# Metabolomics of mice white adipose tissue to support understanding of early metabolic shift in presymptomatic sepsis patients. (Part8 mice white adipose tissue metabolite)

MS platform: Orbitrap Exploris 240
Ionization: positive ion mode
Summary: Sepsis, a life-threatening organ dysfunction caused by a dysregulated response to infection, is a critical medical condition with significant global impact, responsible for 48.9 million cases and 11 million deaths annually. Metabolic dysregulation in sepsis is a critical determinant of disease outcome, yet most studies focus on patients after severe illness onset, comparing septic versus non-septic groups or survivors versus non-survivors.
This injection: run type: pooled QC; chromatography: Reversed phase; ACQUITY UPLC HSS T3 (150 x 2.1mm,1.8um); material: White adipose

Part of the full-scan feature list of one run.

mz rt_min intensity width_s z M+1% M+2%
189.160 1.13 3.5e6 3 1 10 -
148.004 1.13 1.3e6 3 - - -
133.061 1.13 1.3e6 3 - - -
134.045 1.13 8.9e5 3 - - -
184.073 1.14 1.0e8 3 1 5 1
126.103 1.14 3.0e6 3 1 6 -
113.000 1.14 1.3e6 4 - - -
206.055 1.14 1.1e6 3 1 4 -
272.089 1.16 1.7e6 3 1 10 -
110.027 1.16 1.2e6 3 - - -
90.055 1.17 2.7e6 3 1 4 -
130.050 1.18 1.1e7 3 1 6 -
84.044 1.18 1.4e6 4 1 5 -
147.076 1.19 1.8e7 3 1 6 -
120.102 1.20 1.7e7 3 1 6 -
258.110 1.21 3.2e8 3 1 9 1
175.119 1.21 5.8e6 3 1 6 -
280.092 1.21 5.2e6 3 1 9 -
515.213 1.21 4.5e6 2 - - -
296.066 1.21 2.6e6 3 1 8 -
284.107 1.22 1.2e7 3 1 7 -
148.060 1.22 4.2e6 3 1 6 -
283.110 1.22 3.0e6 3 - - -
157.170 1.22 2.6e6 3 1 11 -
192.123 1.22 1.3e6 4 1 9 -
104.107 1.28 1.9e8 3 1 0 -
105.110 1.28 1.0e7 3 1 2 -
118.086 1.29 1.1e8 4 1 0 -
221.186 1.29 6.9e6 3 1 10 -
119.090 1.29 6.2e6 4 1 2 -
235.165 1.29 2.3e6 3 1 13 -
173.042 1.32 1.3e6 3 1 6 -
198.089 1.33 2.6e6 3 1 6 -
246.181 1.34 9.5e6 3 1 12 -
204.087 1.34 2.4e6 3 1 9 -
113.000 1.34 2.0e6 3 - - -
187.037 1.34 1.9e6 3 1 5 -
186.076 1.34 1.2e6 3 - - -
244.079 1.34 1.0e6 3 1 10 -
115.037 1.37 9.3e5 3 - - -
171.169 1.39 5.2e8 3 1 8 -
170.163 1.39 6.3e6 3 - - -
341.331 1.39 2.0e6 3 - - -
69.137 1.39 1.8e6 3 - - -
172.167 1.39 1.6e6 3 - - -
162.112 1.40 1.8e8 3 1 8 -
103.039 1.40 6.5e6 4 1 4 -
202.078 1.40 2.8e6 3 1 11 -
69.045 1.40 1.5e6 3 - - -
332.274 1.40 1.4e6 3 - - -
102.091 1.40 9.4e5 3 - - -
116.071 1.47 3.1e7 3 1 5 -
70.065 1.47 5.8e6 3 1 5 -
186.076 1.47 1.5e6 3 1 10 -
337.161 1.47 1.2e6 2 - - -
244.079 1.47 1.1e6 3 1 8 -
222.097 1.47 9.6e5 3 1 12 -
204.087 1.48 2.9e6 3 1 11 1
137.071 1.48 1.5e6 3 1 8 -
138.055 1.50 1.6e6 3 1 8 -
132.077 1.55 8.9e7 4 1 0 -
114.066 1.55 9.1e6 3 1 4 -
133.080 1.55 3.9e6 4 1 8 -
90.055 1.55 3.3e6 4 1 3 -
263.146 1.55 2.4e6 2 - - -
489.115 1.55 2.0e6 2 1 16 -
133.074 1.55 1.0e6 4 - - -
146.118 1.56 3.5e6 3 - - -
144.102 1.56 1.5e6 3 - - -
276.192 1.56 9.0e5 2 - - -
210.061 1.58 2.3e6 3 1 7 -
134.118 1.60 9.2e5 4 1 6 -
230.096 1.61 1.2e7 3 1 9 4
186.106 1.61 1.1e6 3 1 9 3
74.096 1.73 1.6e6 3 1 4 -
203.150 1.75 2.9e6 4 1 8 -
72.081 1.81 2.3e6 2 1 9 -
118.086 1.82 4.7e6 3 1 5 -
72.081 1.84 4.4e6 3 1 4 -
80.049 1.87 2.0e6 12 1 6 -
265.112 1.87 1.9e6 3 1 12 -
222.112 1.87 1.2e6 23 1 13 -
198.209 1.89 6.6e6 3 2 26 -
224.128 1.91 8.5e6 9 1 13 1
162.076 1.93 3.4e6 3 1 7 -
212.113 1.97 1.3e6 4 1 9 -
217.068 1.97 1.1e6 4 1 8 -
117.959 2.15 1.5e6 50 - - -
160.133 2.16 2.4e7 4 1 9 -
101.060 2.16 1.0e6 4 1 5 -
246.145 2.16 9.0e5 4 1 10 -
118.086 2.22 9.4e5 17 - - -
150.058 2.33 2.3e6 4 1 6 4
117.959 2.34 1.4e6 18 - - -
204.123 2.47 3.2e7 4 1 10 1
308.091 2.48 2.9e6 4 1 12 6
130.050 2.63 1.1e6 4 1 6 -
118.086 2.69 8.9e5 5 - - -
118.086 3.20 8.7e5 3 - - -
118.086 3.24 8.9e5 8 - - -
112.051 3.34 3.3e6 5 1 5 -
244.093 3.34 1.9e6 5 1 9 1
117.959 3.37 1.6e6 86 - - -
118.086 3.41 9.3e5 29 - - -
132.102 3.81 1.7e6 3 1 8 -
86.096 3.81 1.2e6 2 1 7 -
116.107 3.85 1.7e6 5 1 7 -
118.086 3.87 9.1e5 4 - - -
118.086 3.97 9.7e5 7 - - -
117.959 3.98 1.5e6 77 - - -
141.158 4.01 1.4e6 2 1 8 5
142.165 4.03 1.8e7 6 1 7 1
96.159 4.03 9.1e6 6 1 5 -
141.158 4.04 2.7e6 4 - - -
95.153 4.04 1.4e6 6 1 5 2
118.086 4.05 9.5e5 3 - - -
118.086 4.11 1.1e6 7 - - -
132.102 4.16 4.5e6 3 1 8 1
222.112 4.22 3.1e6 5 1 14 -
118.086 4.22 1.1e6 4 - - -
118.086 4.27 1.1e6 5 - - -
137.046 4.28 3.4e7 4 1 6 -
80.049 4.28 2.5e6 22 1 6 -
159.028 4.28 2.5e6 4 1 5 -
273.084 4.28 1.2e6 3 1 10 -
224.128 4.29 2.2e7 6 1 13 1
248.149 4.30 2.1e6 3 1 11 -
112.051 4.39 7.8e6 3 1 4 -
455.188 4.39 3.0e6 2 - - -
182.081 4.41 3.4e6 3 1 10 -
165.055 4.41 1.5e6 3 1 10 -
158.154 4.45 2.5e6 3 1 10 -
307.083 4.51 3.2e6 3 2 27 -
613.159 4.51 1.5e6 3 1 28 -
202.180 4.52 3.8e7 3 1 11 1
261.144 4.53 1.6e6 3 - - -
248.149 4.55 5.5e6 3 1 11 -
153.041 4.55 2.5e6 4 1 6 -
171.149 4.61 1.8e7 3 1 10 -
113.035 4.61 4.2e6 3 1 4 1
267.059 4.61 3.7e6 3 1 9 -
245.077 4.61 1.3e6 3 1 10 -
112.051 4.70 4.6e6 3 1 4 -
322.080 4.70 1.4e6 3 - - -
123.055 4.72 7.3e7 3 1 6 -
185.165 4.74 6.2e6 3 1 10 -
194.118 4.76 8.3e6 8 1 12 1
118.086 4.76 1.1e6 32 - - -
219.712 4.77 2.8e6 3 2 28 -
218.139 4.78 5.6e6 3 1 11 -
126.066 4.81 1.8e6 3 - - -
252.159 4.87 1.0e6 10 1 16 -
118.086 4.89 1.0e6 4 - - -
153.066 4.94 1.1e6 3 - - -
118.086 4.97 9.9e5 3 - - -
132.958 4.97 8.9e5 9 - - -
203.139 5.01 1.4e6 3 1 10 -
288.203 5.02 2.0e6 3 1 12 -
118.086 5.03 1.0e6 3 - - -
137.046 5.05 3.6e7 3 1 6 -
269.088 5.05 1.1e7 3 1 11 1
537.169 5.05 8.7e6 3 1 24 6
559.151 5.05 4.6e6 3 1 24 -
262.165 5.05 1.7e6 3 1 11 -
307.044 5.05 1.4e6 4 1 13 7
291.070 5.06 5.1e6 4 1 11 2
223.118 5.09 1.1e6 23 1 12 2
284.099 5.11 1.6e6 3 - - -
152.057 5.11 1.4e6 3 - - -
151.096 5.15 3.9e6 2 1 6 -
89.060 5.15 1.3e6 4 1 4 -
137.046 5.18 2.1e7 3 1 6 -
275.075 5.18 4.0e6 3 1 11 -
505.179 5.18 2.1e6 2 - - -
253.093 5.18 1.1e6 3 - - -
291.049 5.18 1.1e6 3 - - -
601.032 5.21 1.2e6 3 3 99 -
362.086 5.21 8.7e5 3 - - -
208.133 5.23 1.2e6 5 1 12 -
189.123 5.24 1.1e6 3 - - -
152.057 5.25 2.0e7 3 1 6 -
268.104 5.25 4.6e6 3 1 11 -
118.086 5.25 1.0e6 13 - - -
132.958 5.25 9.7e5 20 - - -
290.086 5.26 2.2e6 3 1 11 -
217.155 5.32 1.4e6 3 1 11 -
558.333 5.33 1.3e6 3 3 98 -
302.196 5.33 1.1e6 3 1 19 -
118.086 5.33 1.1e6 13 - - -
192.138 5.33 9.4e5 4 1 15 -
153.041 5.34 5.5e6 3 1 6 -
285.083 5.34 3.5e6 3 1 12 2
307.065 5.34 1.9e6 3 1 12 -
346.091 5.35 1.8e7 3 1 11 2
268.104 5.39 8.2e6 3 1 11 1
243.183 5.41 7.8e6 3 2 28 -
485.359 5.41 1.7e6 3 1 29 -
225.087 5.43 1.5e6 3 1 10 -
337.080 5.43 1.1e6 3 1 13 -
391.201 5.44 9.2e5 3 - - -
252.109 5.46 1.4e7 3 1 11 1
164.074 5.46 4.0e6 3 1 7 4
136.062 5.46 3.0e6 3 1 5 -
147.047 5.46 1.2e6 3 1 7 -
104.053 5.46 1.1e6 3 - - -
127.124 5.50 4.3e6 3 1 8 5
174.136 5.52 1.6e8 3 1 9 1
127.125 5.52 1.2e7 2 1 3 2
173.130 5.52 9.5e6 3 - - -
196.118 5.52 3.3e6 3 1 9 -
157.110 5.52 2.4e6 3 1 8 -
574.314 5.52 2.4e6 3 1 28 -
274.061 5.52 1.6e6 3 1 9 15
401.185 5.52 1.2e6 3 1 19 17
746.435 5.52 1.2e6 3 1 39 -
416.227 5.52 1.2e6 3 1 23 -
573.306 5.52 1.1e6 3 - - -
156.104 5.52 1.0e6 3 - - -
347.266 5.52 8.9e5 3 - - -
265.079 5.53 6.1e6 4 1 11 -
127.050 5.53 3.5e6 3 1 6 -
232.154 5.53 1.9e6 3 - - -
322.187 5.54 1.2e6 3 1 15 -
166.086 5.57 1.5e7 3 1 9 -
120.081 5.57 9.4e6 3 1 8 -
232.154 5.62 3.5e6 3 1 11 -
359.104 5.62 1.1e6 3 1 14 -
243.183 5.63 1.1e7 3 2 28 -
485.359 5.63 1.8e6 3 1 28 -
316.212 5.63 1.3e6 3 - - -
302.196 5.66 3.0e6 3 1 17 -
195.123 5.67 1.2e7 3 1 9 1
89.060 5.67 1.4e6 3 1 3 -
133.086 5.68 1.2e6 3 1 7 -
317.210 5.68 9.9e5 3 3 51 -
219.134 5.69 9.6e5 3 - - -
132.958 5.74 1.0e6 4 - - -
384.772 5.75 2.5e6 3 2 48 -
220.118 5.80 1.9e7 3 1 10 1
242.100 5.80 2.1e6 3 1 10 -
260.160 5.80 1.3e6 3 1 10 -
132.958 5.80 1.1e6 4 1 3 -
196.097 5.82 8.9e5 3 1 11 -
221.170 5.83 1.1e6 3 2 27 -
203.139 5.87 1.9e6 3 1 10 -
384.772 5.89 2.9e6 3 2 47 -
233.149 5.89 1.4e6 3 1 9 -
256.850 5.89 9.9e5 3 3 48 -
316.212 5.90 1.1e7 3 1 18 2
253.128 5.91 9.0e5 3 - - -
393.225 5.95 9.3e5 3 1 19 -
203.139 5.99 1.2e6 3 - - -
132.958 5.99 1.2e6 12 - - -
239.149 6.00 1.9e7 3 1 12 1
256.175 6.00 1.6e6 3 1 11 -
133.086 6.00 1.1e6 3 - - -
423.258 6.03 8.7e5 3 2 41 -
408.253 6.04 1.3e6 3 2 38 -
235.111 6.05 9.4e5 3 1 9 -
705.847 6.07 9.2e5 3 2 70 -
300.199 6.10 2.2e6 4 2 35 -
599.390 6.11 1.3e6 3 1 33 8
231.170 6.12 1.2e6 6 1 12 -
146.118 6.14 3.7e6 3 - - -
188.071 6.15 4.3e6 3 - - -
159.065 6.15 3.5e6 4 1 8 -
205.097 6.15 2.5e6 3 1 12 -
199.058 6.15 1.0e6 5 1 7 -
316.212 6.16 1.8e7 3 1 18 2
708.077 6.17 3.5e6 3 3 125 -
531.560 6.17 2.1e6 3 - - -
531.309 6.17 1.8e6 3 2 82 -
117.055 6.19 1.4e6 4 - - -
237.123 6.20 1.4e6 3 1 15 -
267.134 6.20 1.4e6 3 1 16 -
146.118 6.21 7.2e6 3 1 7 -
155.154 6.21 6.9e6 4 1 10 -
86.096 6.21 3.1e6 3 1 6 -
300.200 6.22 9.4e6 3 1 10 1
283.175 6.22 7.4e6 3 1 13 -
599.390 6.22 1.7e6 3 1 34 8
300.700 6.22 1.4e6 3 - - -
217.155 6.26 9.5e5 3 - - -
246.170 6.27 3.2e6 3 1 12 -
441.788 6.31 1.9e6 3 2 50 -
231.170 6.32 6.8e6 3 1 12 1
130.159 6.34 2.0e6 2 1 10 -
237.123 6.34 1.1e6 3 - - -
344.228 6.36 6.6e6 3 1 15 2
114.091 6.36 4.8e6 3 1 6 -
327.201 6.36 2.1e6 3 1 14 -
272.186 6.39 1.4e6 3 1 14 -
180.102 6.41 4.3e6 3 1 11 -
149.074 6.42 3.3e6 3 1 5 -
301.119 6.42 2.4e6 3 1 11 -
261.127 6.42 2.1e6 3 1 11 -
279.137 6.42 1.3e6 3 1 12 -
402.233 6.43 9.8e5 3 1 22 -
234.134 6.45 5.7e6 3 1 11 -
512.300 6.45 1.7e6 3 3 80 -
576.650 6.45 1.5e6 3 3 102 -
295.165 6.45 1.3e6 3 1 17 -
256.116 6.45 1.3e6 3 - - -
245.186 6.48 9.6e5 3 - - -
388.254 6.49 6.9e6 3 1 22 3
117.070 6.49 9.4e5 4 1 10 -
263.142 6.50 1.1e6 3 1 13 -
458.309 6.50 9.5e5 3 - - -
227.175 6.51 2.9e6 4 1 13 -
265.155 6.52 4.8e6 3 1 14 -
432.281 6.58 4.3e6 3 1 21 -
304.166 6.58 9.2e5 3 - - -
385.136 6.59 2.8e6 3 2 39 -
245.186 6.60 3.0e6 3 1 12 -
401.287 6.62 1.1e6 3 1 18 -
476.306 6.66 4.8e6 3 1 19 -
179.062 6.67 2.7e6 3 - - -
240.080 6.67 1.7e6 3 - - -
238.099 6.68 7.2e8 3 1 14 31
207.057 6.68 8.2e6 3 1 19 33
125.016 6.68 3.9e6 3 - - -
220.089 6.68 3.8e6 3 1 12 34
202.078 6.68 3.0e6 3 1 8 -
829.210 6.68 1.2e6 3 - - -
127.013 6.68 1.1e6 3 - - -
240.113 6.68 1.1e6 3 - - -
203.086 6.68 9.1e5 3 - - -
430.243 6.69 7.5e6 3 1 28 -
245.186 6.69 1.7e6 3 - - -
828.959 6.69 1.4e6 3 - - -
686.409 6.69 9.0e5 3 - - -
221.111 6.70 1.7e7 3 1 13 5
224.084 6.70 2.0e6 3 - - -
582.810 6.70 9.0e5 2 - - -
776.744 6.70 9.0e5 3 - - -
520.333 6.72 3.2e6 3 1 21 -
357.215 6.73 1.0e6 3 2 42 -
279.170 6.77 2.2e6 3 - - -
564.359 6.78 2.0e6 3 1 26 -
249.127 6.80 1.7e6 3 1 11 -
608.386 6.83 1.2e6 3 1 28 -
170.118 6.85 4.1e6 3 1 9 -
279.170 6.85 3.8e6 3 1 17 -
210.110 6.85 1.7e6 3 1 11 -
172.133 6.87 2.5e6 5 1 10 -
226.141 6.87 1.4e6 4 1 11 -
155.107 6.87 1.3e6 4 1 9 -
194.115 6.87 1.1e6 4 - - -
159.065 6.90 6.0e6 3 1 8 -
236.113 6.90 4.5e6 3 - - -
267.132 6.90 2.4e6 3 1 13 -
200.128 6.90 1.7e6 3 - - -
217.107 6.92 9.0e6 3 1 11 -
245.186 6.92 3.5e6 3 - - -
350.208 6.93 1.8e6 3 - - -
502.786 6.93 1.6e6 3 - - -
276.181 6.94 1.2e6 3 - - -
626.596 6.97 8.9e5 4 - - -
826.769 7.00 4.2e6 3 - - -
763.326 7.00 3.9e6 3 - - -
763.249 7.00 3.5e6 3 - - -
763.403 7.00 3.5e6 3 - - -
826.935 7.00 3.4e6 3 - - -
763.479 7.00 3.4e6 3 - - -
826.852 7.00 3.3e6 3 - - -
763.172 7.00 2.6e6 3 - - -
763.555 7.00 2.3e6 3 - - -
827.102 7.00 2.2e6 3 - - -
902.019 7.00 2.1e6 3 - - -
826.686 7.00 2.1e6 3 3 154 -
901.838 7.00 1.8e6 3 - - -
827.185 7.00 1.7e6 3 - - -
763.634 7.00 1.7e6 3 - - -
763.710 7.00 1.6e6 3 - - -
901.928 7.00 1.5e6 3 - - -
709.018 7.00 1.5e6 3 - - -
902.110 7.00 1.5e6 3 - - -
902.201 7.00 1.5e6 3 - - -
708.875 7.00 1.4e6 3 - - -
320.207 7.00 1.4e6 3 - - -
708.946 7.00 1.3e6 3 - - -
827.269 7.00 1.3e6 3 - - -
826.603 7.00 1.3e6 3 - - -
902.292 7.00 1.2e6 3 - - -
708.803 7.00 1.1e6 3 - - -
709.089 7.00 1.1e6 3 - - -
901.747 7.00 9.6e5 3 - - -
763.096 7.00 9.2e5 3 - - -
344.255 7.00 9.2e5 3 - - -
763.786 7.00 8.7e5 3 - - -
113.060 7.01 1.1e6 3 - - -
423.275 7.01 8.7e5 3 2 40 -
529.330 7.04 1.4e6 3 2 67 -
445.288 7.04 9.5e5 3 2 43 -
489.315 7.09 9.1e5 3 2 44 -
259.202 7.10 1.7e6 3 1 14 -
241.204 7.12 2.5e6 3 2 29 -
159.065 7.13 2.4e6 5 1 8 -
352.160 7.14 2.5e7 3 1 15 3
275.113 7.14 1.3e7 3 1 14 1
